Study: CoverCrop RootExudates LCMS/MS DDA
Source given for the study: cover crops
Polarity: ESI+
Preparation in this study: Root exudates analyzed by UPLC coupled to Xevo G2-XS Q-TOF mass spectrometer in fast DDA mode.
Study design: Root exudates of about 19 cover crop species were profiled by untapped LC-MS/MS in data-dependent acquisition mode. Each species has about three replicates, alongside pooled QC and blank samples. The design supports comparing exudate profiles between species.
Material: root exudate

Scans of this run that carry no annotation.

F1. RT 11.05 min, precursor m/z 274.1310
major [> 20 %]:
243.100, 245.110, 259.136
moderate [5–20 %]:
134.103, 216.094, 217.085, 229.092, 244.099, 260.126, 260.141

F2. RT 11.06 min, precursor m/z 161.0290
major [> 20 %]:
77.040, 89.039, 90.046, 118.041, 118.047
moderate [5–20 %]:
79.052, 101.042, 103.058, 119.042, 121.011

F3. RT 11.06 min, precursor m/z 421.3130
major [> 20 %]:
299.150, 324.291
moderate [5–20 %]:
85.103, 100.042, 107.977, 133.087, 135.126, 167.041, 174.065, 247.102

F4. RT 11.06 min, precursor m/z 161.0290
major [> 20 %]:
77.036, 77.043, 89.039, 90.046, 103.055, 118.043
moderate [5–20 %]:
77.049, 79.055, 130.968, 134.065

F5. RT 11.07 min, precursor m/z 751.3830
major [> 20 %]:
751.390
minor [≤ 5 %]:
160.082, 296.876, 400.220, 412.813, 457.253, 484.111, 548.684, 647.239, 689.304

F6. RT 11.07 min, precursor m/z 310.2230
major [> 20 %]:
112.084, 127.981, 210.132, 226.168, 252.189, 253.193, 265.066, 280.221, 292.219, 293.120

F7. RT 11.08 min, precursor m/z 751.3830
major [> 20 %]:
751.390
minor [≤ 5 %]:
329.118, 352.226, 481.214, 495.374, 568.007, 627.937, 668.956, 689.377, 694.400

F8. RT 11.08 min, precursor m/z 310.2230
major [> 20 %]:
93.075, 110.104, 177.172, 181.002, 199.137, 268.180, 268.318, 292.202, 293.211, 310.221

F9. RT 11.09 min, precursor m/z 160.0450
major [> 20 %]:
102.048, 117.058, 128.050, 129.056
moderate [5–20 %]:
89.038, 90.046, 101.039, 102.054, 129.064, 145.050

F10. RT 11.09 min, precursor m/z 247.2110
major [> 20 %]:
67.057, 91.058, 93.070, 107.068, 107.084, 109.106, 124.086, 124.094, 135.116, 148.097

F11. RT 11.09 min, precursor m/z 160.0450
major [> 20 %]:
90.048, 102.048, 117.058, 129.058
moderate [5–20 %]:
89.036, 89.042, 118.063, 128.050, 144.044, 145.049

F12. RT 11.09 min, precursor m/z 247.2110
major [> 20 %]:
79.056, 93.069, 107.086, 121.095, 121.104, 124.087, 135.120, 207.036
moderate [5–20 %]:
67.056, 107.063

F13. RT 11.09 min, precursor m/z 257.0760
major [> 20 %]:
229.083, 230.099, 231.097, 242.085, 255.094

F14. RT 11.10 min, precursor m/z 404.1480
major [> 20 %]:
256.100, 257.106, 372.148, 373.157
moderate [5–20 %]:
255.094, 258.112
minor [≤ 5 %]:
245.109, 358.139, 371.138, 374.159

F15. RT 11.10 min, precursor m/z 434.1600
major [> 20 %]:
256.101, 257.108, 261.105, 372.150
moderate [5–20 %]:
143.073, 255.091, 287.121, 371.143, 373.152, 403.172

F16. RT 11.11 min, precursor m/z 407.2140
major [> 20 %]:
117.067, 131.068, 226.088, 318.212, 320.226, 349.916, 350.286, 366.230, 389.223
moderate [5–20 %]:
367.208

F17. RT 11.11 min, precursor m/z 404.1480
major [> 20 %]:
256.100, 257.107, 372.149, 373.154
moderate [5–20 %]:
255.093, 258.112
minor [≤ 5 %]:
245.108, 357.142, 359.141, 374.165

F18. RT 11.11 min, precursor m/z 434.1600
major [> 20 %]:
256.101, 257.107, 372.149
moderate [5–20 %]:
143.073, 255.094, 261.103, 371.143, 373.155, 373.169
minor [≤ 5 %]:
258.113

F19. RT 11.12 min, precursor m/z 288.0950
major [> 20 %]:
256.099, 257.106
moderate [5–20 %]:
258.112
minor [≤ 5 %]:
255.093, 273.105

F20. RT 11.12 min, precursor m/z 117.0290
major [> 20 %]:
89.039, 90.046
minor [≤ 5 %]:
58.068, 63.023

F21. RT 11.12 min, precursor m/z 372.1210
major [> 20 %]:
267.002, 355.073
moderate [5–20 %]:
73.047, 73.053, 255.093, 256.105, 257.101
minor [≤ 5 %]:
256.094, 257.114, 358.131

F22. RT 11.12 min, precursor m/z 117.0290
major [> 20 %]:
89.040, 90.046
moderate [5–20 %]:
90.052
minor [≤ 5 %]:
91.049

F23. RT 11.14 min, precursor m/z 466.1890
major [> 20 %]:
160.076
moderate [5–20 %]:
117.059, 128.049, 145.048, 145.054, 161.087, 257.104, 385.185
minor [≤ 5 %]:
128.056, 372.162

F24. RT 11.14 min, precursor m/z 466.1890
major [> 20 %]:
145.056, 160.072, 160.080, 385.191
moderate [5–20 %]:
128.057, 145.047, 161.077, 257.106, 373.148, 385.173

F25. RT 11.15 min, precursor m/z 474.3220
major [> 20 %]:
59.053, 117.088, 117.101, 123.084, 175.138, 179.001, 243.045, 257.039, 301.232, 456.304

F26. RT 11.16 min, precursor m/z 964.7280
major [> 20 %]:
117.092, 175.129, 175.141, 233.174, 275.232, 581.428, 947.716, 949.178
moderate [5–20 %]:
115.081, 523.382

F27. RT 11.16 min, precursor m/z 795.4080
major [> 20 %]:
245.115, 295.151, 305.132, 320.147, 527.149, 533.994, 585.193, 691.367, 703.253, 734.363

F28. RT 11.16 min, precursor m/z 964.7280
major [> 20 %]:
115.073, 175.134, 176.149, 233.179, 291.210, 349.251, 581.432, 947.695, 948.714
moderate [5–20 %]:
407.311

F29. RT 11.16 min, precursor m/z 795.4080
major [> 20 %]:
795.413
minor [≤ 5 %]:
146.067, 273.147, 387.170, 517.252, 567.309, 639.425, 734.250, 735.386, 768.478

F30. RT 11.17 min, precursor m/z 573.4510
major [> 20 %]:
292.203, 347.271, 513.444
moderate [5–20 %]:
293.175, 294.149, 374.312, 391.181, 415.161, 439.122, 442.186

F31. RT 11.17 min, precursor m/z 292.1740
major [> 20 %]:
91.053, 141.015, 145.105, 168.907, 175.158, 208.111, 235.136, 236.143, 249.149, 263.173

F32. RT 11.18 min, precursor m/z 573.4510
major [> 20 %]:
131.067, 201.160, 269.105, 292.208, 373.108, 379.285, 391.226, 414.141, 418.258, 569.264

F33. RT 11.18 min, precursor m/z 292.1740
major [> 20 %]:
57.039, 152.111, 169.920, 221.117, 233.098, 235.147, 250.124, 263.177, 264.127, 277.180

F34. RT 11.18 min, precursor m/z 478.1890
major [> 20 %]:
160.075, 256.101, 269.105, 318.162, 384.154, 385.155, 386.161, 416.180
moderate [5–20 %]:
269.118, 287.111

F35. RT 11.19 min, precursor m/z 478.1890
major [> 20 %]:
160.074, 269.108, 384.153, 385.157, 386.159
moderate [5–20 %]:
256.100, 273.112, 287.118, 318.159, 416.170

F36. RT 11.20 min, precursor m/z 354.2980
major [> 20 %]:
79.058, 97.105, 125.067, 164.869, 164.880, 164.889, 221.100, 254.863, 254.880, 328.199

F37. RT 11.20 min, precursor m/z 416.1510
major [> 20 %]:
257.113, 269.109, 384.149, 385.155, 386.166
moderate [5–20 %]:
256.099, 286.109, 370.137, 375.283, 376.320

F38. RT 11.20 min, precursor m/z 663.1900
major [> 20 %]:
105.073, 158.059, 190.080, 190.089, 355.916, 374.165, 485.202, 547.259, 601.176, 623.276

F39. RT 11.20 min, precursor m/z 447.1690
major [> 20 %]:
384.151, 385.158, 386.170
moderate [5–20 %]:
256.101, 269.111, 273.100, 384.163, 387.169, 407.248, 416.215

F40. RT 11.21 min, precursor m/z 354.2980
major [> 20 %]:
81.076, 95.094, 133.102, 137.137, 156.982, 237.165, 257.231, 313.258, 314.251, 354.294

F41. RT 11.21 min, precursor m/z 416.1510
major [> 20 %]:
256.096, 269.109, 384.151, 385.159
moderate [5–20 %]:
130.062, 257.110, 268.109, 272.088, 357.137, 370.130

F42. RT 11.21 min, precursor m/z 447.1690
major [> 20 %]:
384.148, 385.158, 386.163
moderate [5–20 %]:
256.107, 257.110, 269.104, 273.106, 287.115, 384.162, 385.132

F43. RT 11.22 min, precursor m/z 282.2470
major [> 20 %]:
81.070, 83.086, 83.093, 95.086, 97.071, 97.106, 109.102, 111.080, 121.103, 135.116

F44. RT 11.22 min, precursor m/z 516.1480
major [> 20 %]:
193.092, 252.010, 259.078, 280.038, 327.312, 401.171, 424.130, 434.244, 458.815, 475.266

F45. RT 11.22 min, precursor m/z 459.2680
major [> 20 %]:
180.069, 216.926, 232.118, 256.123, 262.148, 266.041, 360.251, 396.100, 410.231, 419.267

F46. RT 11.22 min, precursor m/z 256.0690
major [> 20 %]:
116.113, 128.008, 143.086, 172.125, 178.091, 184.112, 200.158, 211.053, 226.158, 241.090

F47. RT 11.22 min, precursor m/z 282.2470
major [> 20 %]:
79.058, 83.084, 83.090, 93.069, 95.086, 97.065, 97.100, 107.085, 109.102, 121.103

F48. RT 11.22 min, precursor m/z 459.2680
major [> 20 %]:
181.115, 225.124, 327.246, 369.661, 370.127, 400.255, 418.210, 428.112, 429.777, 459.267

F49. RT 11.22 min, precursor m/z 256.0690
major [> 20 %]:
117.056, 155.056, 156.084, 165.108, 173.088, 185.056, 199.138, 228.078, 230.097, 242.128

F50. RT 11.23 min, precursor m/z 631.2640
major [> 20 %]:
353.222, 353.237, 569.234, 569.253, 570.245
moderate [5–20 %]:
385.142, 454.191, 463.198, 600.251, 601.284

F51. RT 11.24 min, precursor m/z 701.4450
major [> 20 %]:
701.454
moderate [5–20 %]:
349.063, 667.186
minor [≤ 5 %]:
142.083, 160.085, 355.180, 396.208, 484.151, 611.076, 658.559

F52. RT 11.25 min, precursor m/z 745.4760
major [> 20 %]:
745.477
moderate [5–20 %]:
249.184, 557.282, 561.067, 566.805, 686.462, 716.312, 719.962, 741.008
minor [≤ 5 %]:
680.894

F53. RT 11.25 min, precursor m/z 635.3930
major [> 20 %]:
340.193, 364.144, 382.881, 386.195, 400.720, 457.409, 574.446, 576.438, 595.231, 607.366

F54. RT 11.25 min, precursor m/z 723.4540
major [> 20 %]:
115.072, 365.190, 375.880, 454.158, 470.275, 500.062, 535.216, 537.002, 597.594, 677.388

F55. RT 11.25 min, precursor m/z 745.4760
major [> 20 %]:
745.480
moderate [5–20 %]:
160.074, 311.684, 339.277, 385.181, 490.211, 513.159, 631.323, 689.260, 715.885

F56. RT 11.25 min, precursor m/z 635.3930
major [> 20 %]:
91.053, 160.086, 169.087, 283.187, 331.193, 457.156, 500.208, 574.149, 576.394, 595.376

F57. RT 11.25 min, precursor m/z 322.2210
major [> 20 %]:
83.090, 89.058, 176.072, 183.202, 191.111, 228.171, 281.116, 282.216, 282.278, 322.220

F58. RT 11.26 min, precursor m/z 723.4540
major [> 20 %]:
723.462
moderate [5–20 %]:
401.179, 406.199, 515.273, 665.305
minor [≤ 5 %]:
133.092, 331.317, 424.035, 543.469, 716.343

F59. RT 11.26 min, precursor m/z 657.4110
major [> 20 %]:
160.076, 177.127, 267.203, 303.130, 419.814, 420.066, 459.287, 596.224, 613.462, 628.747

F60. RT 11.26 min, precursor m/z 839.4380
major [> 20 %]:
344.131, 431.116, 516.140, 533.252, 648.290, 681.195, 717.337, 758.297, 779.255, 790.525
